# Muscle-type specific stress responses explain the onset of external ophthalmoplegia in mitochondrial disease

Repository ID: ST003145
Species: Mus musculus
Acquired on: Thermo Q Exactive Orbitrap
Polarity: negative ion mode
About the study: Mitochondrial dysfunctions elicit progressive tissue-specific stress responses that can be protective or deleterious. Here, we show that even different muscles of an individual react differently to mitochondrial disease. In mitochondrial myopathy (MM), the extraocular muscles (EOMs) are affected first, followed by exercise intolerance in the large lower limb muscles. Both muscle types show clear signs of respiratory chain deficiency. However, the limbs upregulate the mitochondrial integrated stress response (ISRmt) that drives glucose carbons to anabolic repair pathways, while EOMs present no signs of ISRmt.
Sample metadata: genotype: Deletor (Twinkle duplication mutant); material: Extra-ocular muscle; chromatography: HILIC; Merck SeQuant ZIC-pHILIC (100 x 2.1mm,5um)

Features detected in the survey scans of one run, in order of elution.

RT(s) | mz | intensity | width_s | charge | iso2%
503 | 73.030 | 2.5e5 | 10 | - | -
503 | 190.036 | 2.1e5 | 29 | - | -
503 | 136.070 | 1.5e5 | 16 | - | -
504 | 351.071 | 4.0e5 | 12 | - | -
504 | 199.171 | 1.7e5 | 14 | - | -
504 | 111.009 | 1.5e5 | 7 | - | -
506 | 154.087 | 1.5e5 | 5 | - | -
508 | 136.040 | 6.3e5 | 13 | - | -
509 | 419.107 | 2.3e5 | 8 | - | -
510 | 61.012 | 3.5e5 | 19 | - | -
510 | 343.053 | 2.7e5 | 22 | - | -
511 | 152.996 | 1.6e6 | 14 | - | -
511 | 93.046 | 3.6e5 | 22 | - | -
511 | 188.101 | 2.0e5 | 8 | - | -
512 | 60.021 | 2.6e5 | 53 | - | -
513 | 152.023 | 3.6e5 | 16 | - | -
513 | 305.029 | 1.8e5 | 6 | - | -
515 | 187.098 | 1.2e6 | 27 | - | -
515 | 303.060 | 2.9e5 | 12 | - | -
516 | 163.061 | 3.2e6 | 15 | - | -
516 | 91.040 | 7.9e5 | 56 | - | -
517 | 129.092 | 1.1e5 | 9 | - | -
518 | 196.029 | 2.5e5 | 22 | - | -
518 | 169.098 | 1.5e5 | 13 | - | -
519 | 222.098 | 3.9e5 | 22 | - | -
520 | 61.005 | 2.4e6 | 5 | - | -
520 | 164.065 | 2.8e5 | 13 | - | -
520 | 117.020 | 2.2e5 | 12 | - | -
522 | 61.007 | 5.0e5 | 8 | - | -
522 | 62.013 | 2.7e5 | 29 | - | -
522 | 91.649 | 1.4e5 | 11 | - | -
523 | 60.979 | 9.7e5 | 7 | - | -
523 | 60.942 | 4.8e5 | 36 | - | -
523 | 60.930 | 3.3e5 | 25 | - | -
523 | 154.087 | 1.3e5 | 16 | - | -
524 | 269.249 | 2.2e5 | 29 | - | -
525 | 100.986 | 1.3e5 | 9 | - | -
526 | 242.078 | 2.0e6 | 14 | 1 | -
526 | 105.020 | 9.7e5 | 15 | - | -
526 | 199.170 | 1.8e5 | 14 | - | -
